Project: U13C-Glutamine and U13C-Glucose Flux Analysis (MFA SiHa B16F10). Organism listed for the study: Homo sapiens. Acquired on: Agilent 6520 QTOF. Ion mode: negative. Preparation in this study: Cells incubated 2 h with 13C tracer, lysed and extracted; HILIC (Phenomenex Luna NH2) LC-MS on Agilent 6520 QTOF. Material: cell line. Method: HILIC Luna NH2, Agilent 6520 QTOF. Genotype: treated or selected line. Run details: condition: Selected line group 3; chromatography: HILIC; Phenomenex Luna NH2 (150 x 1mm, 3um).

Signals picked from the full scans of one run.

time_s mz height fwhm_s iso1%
1887 443.130 1.5e3 19 -
1887 272.103 1.2e3 53 -
1888 143.108 1.2e3 74 -
1890 249.032 2.3e3 14 -
1890 727.530 1.7e3 117 -
1890 261.058 1.4e3 93 -
1893 332.269 1.3e3 21 -
1893 176.929 1.2e3 39 -
1894 291.100 1.5e3 13 -
1899 270.885 1.5e3 7 -
1900 254.905 1.3e3 14 -
1901 177.040 2.5e3 214 -
1903 294.890 1.5e3 71 -
1903 297.027 1.5e3 34 -
1907 288.911 1.5e3 14 -
1908 234.922 2.0e3 41 -
1908 233.045 2.0e3 14 -
1908 264.011 1.3e3 9 -
1909 327.025 1.2e3 73 -
1910 194.928 2.7e3 9 -
1910 257.924 1.8e3 77 -
1910 367.243 1.6e3 178 -
1911 902.524 1.9e3 76 69
1911 291.096 1.3e3 10 -
1911 254.907 1.3e3 15 -
1912 249.032 2.4e3 14 -
1915 874.625 2.0e3 158 -
1915 442.135 1.2e3 31 -
1916 873.652 1.3e3 112 -
1918 270.883 2.2e3 10 -
1918 288.909 1.6e3 105 -
1919 406.159 2.0e3 120 -
1919 141.016 1.3e3 58 -
1921 357.996 1.3e3 190 -
1922 465.163 1.5e3 20 -
1923 257.925 1.5e3 10 -
1923 209.069 1.2e3 11 -
1924 730.564 1.7e3 108 -
1924 334.143 1.3e3 47 -
1924 880.022 1.3e3 115 -
1925 409.239 1.2e3 42 -
1926 194.930 3.2e3 14 -
1926 249.027 2.6e3 15 -
1927 325.030 2.2e3 163 -
1927 465.152 1.5e3 11 -
1930 176.929 1.3e3 76 -
1931 325.027 2.2e3 8 -
1932 209.067 1.3e3 55 -
1935 233.047 2.0e3 38 -
1936 234.923 1.9e3 89 -
1936 257.926 1.3e3 6 -
1937 275.107 2.6e3 345 -
1938 214.914 1.2e3 39 -
1938 261.057 1.1e3 49 -
1940 872.640 2.1e3 194 -
1940 442.134 1.4e3 20 -
1941 193.054 3.4e3 392 15
1943 332.269 1.5e3 78 -
1943 465.163 1.4e3 13 -
1945 249.031 2.6e3 23 -
1945 290.062 1.2e3 11 -
1948 311.903 1.2e3 30 -
1949 754.573 2.3e3 134 -
1949 254.906 1.2e3 42 -
1950 259.922 1.2e3 18 -
1951 270.881 2.2e3 59 -
1955 312.903 1.5e3 13 -
1955 873.646 1.4e3 81 -
1956 312.905 1.8e3 161 -
1956 500.839 1.1e3 111 -
1958 465.154 1.3e3 4 -
1958 409.240 1.2e3 18 -
1961 171.139 1.1e3 42 -
1962 259.920 1.4e3 26 -
1964 233.047 1.9e3 12 -
1966 233.045 2.1e3 77 -
1966 286.101 1.3e3 16 -
1967 194.936 2.7e3 6 -
1973 599.234 1.2e3 35 -
1973 291.100 1.2e3 19 -
1975 755.576 1.3e3 115 -
1975 290.061 1.3e3 51 -
1976 465.161 1.6e3 11 -
1976 209.068 1.4e3 31 -
1976 389.308 1.3e3 145 -
1977 195.033 1.3e3 102 -
1977 272.099 1.2e3 15 -
1979 173.076 1.2e3 55 -
1983 264.007 1.2e3 33 -
1984 235.183 1.3e3 15 -
1985 409.240 1.3e3 43 -
1987 134.973 1.2e3 110 -
1988 261.057 1.2e3 21 -
1991 259.921 1.4e3 19 -
1993 291.101 1.3e3 26 -
1995 210.925 3.6e3 51 -
1995 294.888 1.2e3 19 -
1996 249.031 2.6e3 32 -
1998 194.904 2.2e3 19 -
1998 334.144 1.4e3 11 -
1999 194.937 3.3e3 18 -
2003 443.130 1.4e3 64 -
2006 439.873 1.1e3 7 -
2008 234.921 1.6e3 11 -
2009 194.929 2.9e3 11 -
2009 332.270 1.4e3 69 -
2010 194.937 2.8e3 12 -
2011 406.156 1.4e3 13 -
2011 599.232 1.3e3 14 62
2013 194.904 2.2e3 12 -
2014 312.986 1.4e3 54 -
2015 257.925 2.0e3 123 -
2016 259.921 1.2e3 49 -
2018 465.153 1.4e3 11 -
2019 264.007 1.2e3 7 -
2019 294.891 1.2e3 36 -
2020 176.929 1.4e3 44 -
2020 209.068 1.4e3 56 -
2020 599.230 1.3e3 7 -
2024 291.101 1.3e3 18 -
2024 293.893 1.1e3 8 -
2026 177.042 2.2e3 23 -
2026 318.889 1.6e3 27 -
2026 288.909 1.3e3 10 -
2026 272.104 1.2e3 28 -
2029 249.028 2.7e3 19 -
2029 398.862 1.7e3 48 -
2029 306.075 1.3e3 60 -
2029 409.237 1.2e3 24 -
2033 210.926 3.3e3 20 -
2034 264.010 1.1e3 13 -
2042 456.832 1.2e3 36 -
2043 214.913 1.2e3 98 -
2047 288.910 1.5e3 34 -
2048 194.933 2.7e3 8 -
2052 443.131 1.6e3 37 -
2053 249.031 2.4e3 25 -
2055 844.627 1.5e3 19 -
2055 176.983 1.3e3 64 -
2057 259.923 1.3e3 28 -
2060 254.906 1.3e3 67 -
2063 599.234 1.5e3 50 -
2064 209.066 1.2e3 13 -
2065 211.074 1.6e3 8 -
2066 194.935 2.6e3 8 -
2068 443.128 1.2e3 11 -
2069 820.582 1.9e3 46 -
2069 819.602 1.1e3 38 -
2073 288.908 1.3e3 7 -
2076 194.930 3.0e3 10 -
2078 443.133 1.3e3 5 -
2078 294.890 1.2e3 46 -
2081 249.031 2.7e3 24 -
2081 820.591 1.7e3 5 56
2082 443.129 1.3e3 11 -
2085 290.060 1.2e3 34 -
2088 209.069 1.3e3 40 -
